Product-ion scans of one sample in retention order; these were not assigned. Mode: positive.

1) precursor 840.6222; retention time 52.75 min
653.691 (11), 654.691 (16), 655.671 (100), 699.692 (4), 782.669 (55), 822.888 (5)

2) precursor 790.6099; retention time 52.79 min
184.020 (51), 524.465 (5), 591.672 (21), 605.658 (34), 649.597 (7), 692.655 (7), 731.822 (5), 732.678 (100)

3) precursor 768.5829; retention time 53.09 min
184.006 (100), 184.996 (23), 186.056 (8), 627.630 (14), 709.527 (23)

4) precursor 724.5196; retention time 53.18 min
359.327 (20), 360.311 (31), 361.318 (18), 364.328 (78), 365.308 (100), 366.305 (45), 705.588 (10), 706.612 (26)

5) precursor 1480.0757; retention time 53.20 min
125.000 (12), 184.074 (100), 185.077 (16), 186.078 (6)

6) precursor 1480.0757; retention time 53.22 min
720.667 (32), 721.669 (59), 722.686 (56), 723.695 (23), 728.516 (5), 734.682 (7), 735.630 (10), 736.692 (6), 737.718 (9), 747.692 (5), 758.635 (31), 759.658 (85), 760.637 (100), 761.598 (31), 772.631 (6), 773.716 (8), 774.640 (11), 904.641 (7), 943.784 (7), 1422.230 (10)

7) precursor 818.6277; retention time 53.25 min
183.968 (86), 481.399 (6), 605.735 (18), 606.654 (26), 607.619 (100), 619.597 (7), 631.730 (13), 633.647 (97), 635.665 (15), 636.674 (7), 649.742 (33), 655.967 (6), 677.677 (12), 689.881 (19), 720.671 (42), 741.305 (7), 758.693 (8), 759.654 (70), 760.695 (87), 780.806 (13), 800.779 (24), 801.856 (10)

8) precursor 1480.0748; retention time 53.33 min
720.650 (76), 721.687 (87), 722.656 (38), 734.695 (11), 735.640 (16), 758.678 (70), 759.682 (100), 760.662 (52), 772.795 (11), 773.652 (16), 774.689 (7), 904.712 (7), 942.882 (7), 1420.141 (6), 1421.237 (11)

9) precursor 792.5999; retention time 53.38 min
183.977 (41), 605.632 (8), 606.644 (15), 607.610 (63), 649.622 (9), 650.615 (47), 651.562 (100)

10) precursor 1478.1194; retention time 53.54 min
720.672 (89), 734.627 (13), 758.676 (100), 772.663 (16), 903.779 (6), 941.674 (6), 1419.237 (7)

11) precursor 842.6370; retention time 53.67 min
183.981 (28), 655.762 (10), 656.662 (20), 657.717 (100), 783.779 (7), 784.627 (15)

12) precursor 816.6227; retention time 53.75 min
95.086 (5), 184.074 (100), 265.252 (4), 605.553 (10), 631.564 (30), 718.485 (7)

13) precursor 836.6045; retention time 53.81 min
183.959 (68), 184.987 (16), 185.988 (5), 651.600 (100), 749.541 (6)

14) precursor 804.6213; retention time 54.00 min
605.585 (100), 649.581 (12), 745.544 (11), 746.603 (17)

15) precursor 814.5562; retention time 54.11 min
120.966 (11), 146.982 (26), 164.009 (11), 184.074 (70), 185.077 (7), 207.998 (100), 209.002 (12), 210.003 (6), 606.555 (16), 607.558 (16), 628.536 (9), 629.549 (14), 630.494 (25), 631.500 (20), 651.534 (5), 673.516 (21), 715.565 (8), 716.472 (4), 754.487 (57), 755.493 (48), 771.493 (7), 814.553 (11)

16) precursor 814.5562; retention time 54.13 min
628.909 (6), 629.701 (100), 754.638 (26), 755.617 (22)

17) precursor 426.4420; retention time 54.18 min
151.168 (7), 183.086 (11), 185.239 (14), 189.193 (14), 245.180 (8), 259.242 (36), 269.300 (7), 287.261 (9), 291.348 (7), 294.200 (7), 324.179 (8), 325.298 (10), 350.349 (10), 353.380 (7), 354.403 (11), 366.341 (12), 367.354 (7), 381.401 (17), 396.486 (8), 398.475 (9), 408.464 (100), 409.464 (75)

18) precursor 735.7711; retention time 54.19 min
350.273 (26), 361.300 (12), 368.440 (98), 369.415 (100), 376.306 (58), 387.306 (14), 718.614 (13)

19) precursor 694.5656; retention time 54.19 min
125.000 (5), 184.074 (100), 185.077 (25), 186.078 (10)

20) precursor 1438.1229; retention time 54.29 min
690.652 (7), 691.775 (11), 692.618 (100), 706.693 (10), 746.595 (79), 747.620 (9), 760.682 (16), 929.626 (11), 1379.110 (5)

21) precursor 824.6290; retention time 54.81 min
183.960 (46), 184.929 (6), 222.044 (5), 464.431 (4), 625.598 (30), 639.657 (100), 641.573 (10), 656.552 (6), 723.713 (5), 741.612 (5), 742.599 (26), 764.791 (6), 765.641 (23), 766.710 (67), 795.413 (4), 806.686 (19)

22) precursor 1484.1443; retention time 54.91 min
716.657 (5), 717.793 (7), 718.653 (100), 732.693 (11), 766.632 (80), 767.651 (6), 780.657 (14), 901.659 (4), 949.789 (9), 1425.224 (6)

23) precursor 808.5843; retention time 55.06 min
184.036 (100), 624.622 (8), 628.681 (4), 747.658 (5), 748.616 (45), 749.645 (19)

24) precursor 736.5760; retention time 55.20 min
184.074 (100), 185.077 (25), 186.078 (10)

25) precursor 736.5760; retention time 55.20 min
184.039 (100), 185.046 (30), 186.038 (11)

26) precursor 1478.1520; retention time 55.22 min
717.722 (5), 718.661 (100), 732.661 (12), 734.736 (16), 743.701 (5), 744.689 (25), 748.677 (4), 760.657 (75), 774.681 (15), 943.695 (10), 1419.201 (7)

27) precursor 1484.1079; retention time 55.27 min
585.421 (5), 718.667 (68), 732.637 (8), 742.805 (18), 744.715 (44), 756.814 (4), 758.809 (7), 768.695 (100), 769.825 (8), 782.848 (13), 794.955 (5), 901.899 (9), 1427.125 (12)

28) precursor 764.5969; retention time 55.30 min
125.000 (4), 184.074 (100), 185.077 (41), 186.078 (41), 187.082 (8)

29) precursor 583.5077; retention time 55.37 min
131.073 (5), 185.125 (4), 201.164 (4), 203.125 (9), 261.281 (6), 267.249 (6), 269.237 (20), 271.242 (6), 277.320 (8), 279.281 (100), 285.358 (18), 287.288 (5), 491.592 (14), 509.544 (6), 547.564 (6), 565.689 (32)

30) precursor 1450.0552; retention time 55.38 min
361.329 (11), 364.275 (25), 365.256 (15), 583.613 (7), 584.597 (7), 690.540 (20), 706.668 (8), 707.652 (5), 716.719 (4), 724.513 (60), 725.562 (100), 726.537 (29), 734.674 (7), 744.679 (7), 760.636 (16), 946.789 (8), 947.828 (22), 948.887 (15)

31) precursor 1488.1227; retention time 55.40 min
599.661 (9), 669.815 (4), 717.885 (6), 718.725 (11), 719.748 (5), 720.601 (4), 723.743 (8), 726.827 (7), 728.688 (29), 742.616 (8), 743.679 (15), 744.707 (100), 745.820 (12), 746.669 (4), 757.673 (5), 758.708 (31), 769.859 (17), 770.553 (5), 772.890 (10), 782.727 (28), 927.637 (10), 1429.222 (15)

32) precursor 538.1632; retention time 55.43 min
147.066 (20), 149.045 (82), 150.044 (12), 151.042 (22), 167.056 (11), 221.085 (14), 223.069 (12), 281.052 (90), 282.052 (43), 283.049 (100), 299.062 (72), 300.063 (35), 301.060 (78), 328.964 (18), 341.019 (10), 343.016 (23), 344.976 (11), 346.974 (25), 361.027 (19), 415.037 (13), 416.038 (15), 417.036 (99)

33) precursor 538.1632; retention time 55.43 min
281.089 (7), 283.082 (10), 505.215 (37), 521.197 (100)

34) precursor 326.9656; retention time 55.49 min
311.942 (1), 326.966 (100)

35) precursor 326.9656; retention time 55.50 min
175.157 (21), 251.102 (100), 299.352 (17), 316.863 (12)

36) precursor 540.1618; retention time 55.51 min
147.066 (16), 149.045 (58), 149.063 (13), 150.044 (13), 151.042 (48), 223.079 (16), 281.052 (27), 282.052 (28), 283.049 (100), 284.049 (36), 285.047 (39), 299.062 (20), 300.063 (25), 301.060 (84), 302.060 (29), 303.057 (33), 343.016 (13), 346.974 (16), 348.972 (14), 417.036 (29), 418.036 (21), 419.033 (77)

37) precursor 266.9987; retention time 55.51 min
224.980 (100)

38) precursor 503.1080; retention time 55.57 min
147.066 (24), 149.045 (100), 167.056 (14), 221.085 (24), 239.096 (9), 281.052 (87), 299.063 (67), 326.967 (28), 341.018 (22), 344.977 (40), 359.029 (17), 415.038 (52)

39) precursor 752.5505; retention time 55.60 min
361.379 (7), 362.336 (11), 363.375 (8), 364.349 (75), 365.328 (100), 366.319 (50), 387.360 (25), 388.359 (46), 389.363 (36), 390.359 (33), 391.375 (45), 392.364 (25), 611.575 (6), 733.750 (4), 734.666 (44)

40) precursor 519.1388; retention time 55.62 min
147.066 (21), 149.045 (63), 167.056 (9), 212.035 (4), 221.085 (14), 225.043 (11), 230.835 (4), 281.052 (100), 296.826 (4), 299.062 (80), 326.967 (21), 341.017 (7), 344.977 (33), 359.033 (9), 371.154 (4), 415.030 (6), 445.894 (5), 467.318 (4), 509.994 (4)

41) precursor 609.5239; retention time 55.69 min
199.119 (6), 213.076 (4), 269.131 (8), 277.292 (5), 279.232 (100), 285.211 (6), 287.194 (7), 305.248 (21), 311.298 (6), 355.088 (9), 517.478 (7), 535.566 (7), 573.653 (5), 591.551 (39)

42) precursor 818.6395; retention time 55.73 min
183.968 (100), 633.550 (21), 677.625 (20), 759.620 (34), 760.653 (85), 800.684 (6)

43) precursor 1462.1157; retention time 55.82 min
308.203 (7), 309.103 (5), 639.927 (7), 716.718 (6), 718.632 (32), 731.769 (8), 744.737 (26), 758.848 (8), 770.766 (8), 884.732 (97), 885.791 (100), 902.005 (8), 913.739 (5)

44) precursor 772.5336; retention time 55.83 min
183.983 (48), 184.985 (9), 386.279 (4), 412.286 (4), 631.577 (19), 649.595 (9), 729.520 (100)

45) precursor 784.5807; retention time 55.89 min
146.982 (100), 147.986 (7), 184.074 (75), 577.520 (6), 578.523 (36), 579.527 (15), 599.502 (7), 600.505 (43), 601.508 (19), 724.497 (9), 725.500 (5)

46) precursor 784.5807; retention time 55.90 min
184.007 (8), 600.615 (17), 601.573 (6), 723.815 (14), 724.601 (100), 725.509 (38)

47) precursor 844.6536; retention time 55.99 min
184.008 (8), 659.659 (26), 661.597 (4), 703.667 (5), 784.793 (16), 785.631 (87), 786.741 (100)

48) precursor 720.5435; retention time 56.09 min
184.074 (100), 185.077 (14), 186.078 (4), 579.527 (17)

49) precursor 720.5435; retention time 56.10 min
183.980 (7), 577.611 (10), 578.642 (22), 579.563 (100)

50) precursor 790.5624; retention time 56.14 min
184.015 (37), 185.000 (15), 185.973 (11), 605.615 (100), 731.572 (23)

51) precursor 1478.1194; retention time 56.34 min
692.591 (32), 717.971 (9), 718.625 (100), 732.617 (17), 744.608 (10), 746.680 (8), 748.649 (8), 760.637 (66), 761.517 (4), 774.736 (13), 786.672 (24), 800.772 (6), 943.826 (6), 969.648 (5), 1419.157 (10)

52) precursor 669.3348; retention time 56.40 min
277.264 (11), 295.243 (86), 339.990 (31), 652.210 (100)

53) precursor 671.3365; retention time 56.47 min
278.305 (5), 279.274 (9), 295.319 (51), 296.295 (23), 297.305 (23), 340.061 (14), 341.108 (5), 342.089 (15), 653.521 (30), 654.329 (100)

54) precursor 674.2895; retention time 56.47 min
134.886 (6), 166.946 (5), 167.841 (5), 173.888 (5), 192.229 (5), 209.979 (5), 306.373 (6), 311.258 (100), 325.091 (6), 364.260 (10), 375.834 (5), 431.180 (6), 434.702 (6), 543.719 (7), 560.485 (6), 625.532 (6), 674.291 (97)

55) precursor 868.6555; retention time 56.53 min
682.984 (5), 683.739 (55), 685.538 (9), 809.117 (8), 809.772 (20), 810.670 (100), 850.785 (7)

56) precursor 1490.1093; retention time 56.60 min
462.347 (10), 603.599 (58), 604.643 (89), 605.783 (26), 718.681 (24), 719.692 (20), 730.727 (95), 732.697 (56), 743.833 (12), 744.800 (60), 745.688 (69), 746.738 (28), 756.687 (13), 760.796 (100), 770.774 (11), 774.692 (17), 786.669 (71), 854.766 (10), 955.255 (10), 964.861 (11), 969.919 (11), 1473.266 (9)

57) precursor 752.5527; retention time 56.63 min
359.294 (16), 360.305 (26), 361.302 (16), 364.314 (41), 365.312 (47), 366.308 (22), 387.336 (10), 388.334 (19), 389.349 (13), 390.333 (10), 391.372 (7), 392.346 (64), 393.333 (95), 394.340 (53), 611.619 (100), 733.682 (9), 734.656 (41)

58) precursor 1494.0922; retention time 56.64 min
732.676 (32), 733.777 (50), 734.701 (78), 744.728 (4), 748.742 (18), 760.106 (8), 760.722 (100), 761.767 (31), 762.771 (11), 774.775 (16), 775.838 (9), 917.628 (5), 943.585 (4), 945.931 (4), 1435.304 (8), 1494.084 (6)

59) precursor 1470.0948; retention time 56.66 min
337.314 (6), 364.337 (14), 585.495 (5), 603.706 (100), 708.670 (5), 717.320 (4), 723.008 (4), 726.769 (35), 735.927 (9), 743.853 (7), 744.687 (39), 771.187 (11), 775.871 (8), 966.935 (15), 1243.208 (5), 1337.012 (8)

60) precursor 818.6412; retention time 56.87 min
184.025 (20), 619.736 (6), 633.707 (100), 635.679 (4), 677.641 (49), 759.622 (91), 760.660 (7), 775.715 (9)

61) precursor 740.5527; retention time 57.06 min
362.268 (7), 363.268 (4), 378.295 (18), 379.273 (24), 380.252 (13), 599.552 (5), 681.510 (100), 722.568 (7)

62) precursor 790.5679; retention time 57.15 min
120.966 (7), 164.008 (22), 184.074 (100), 185.077 (27), 186.078 (21), 627.535 (12), 649.518 (57), 731.501 (7), 747.494 (21)

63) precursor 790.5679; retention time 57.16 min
184.040 (13), 605.652 (100), 649.638 (28), 731.654 (8), 747.598 (28)

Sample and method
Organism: Homo sapiens
MS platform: LTQ Orbitrap Velos
Sample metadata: material: Calu-3 2B4 cells; time: 3 hours; method: lipidomics, positive mode; treatment: icMERS-CoV infection
Data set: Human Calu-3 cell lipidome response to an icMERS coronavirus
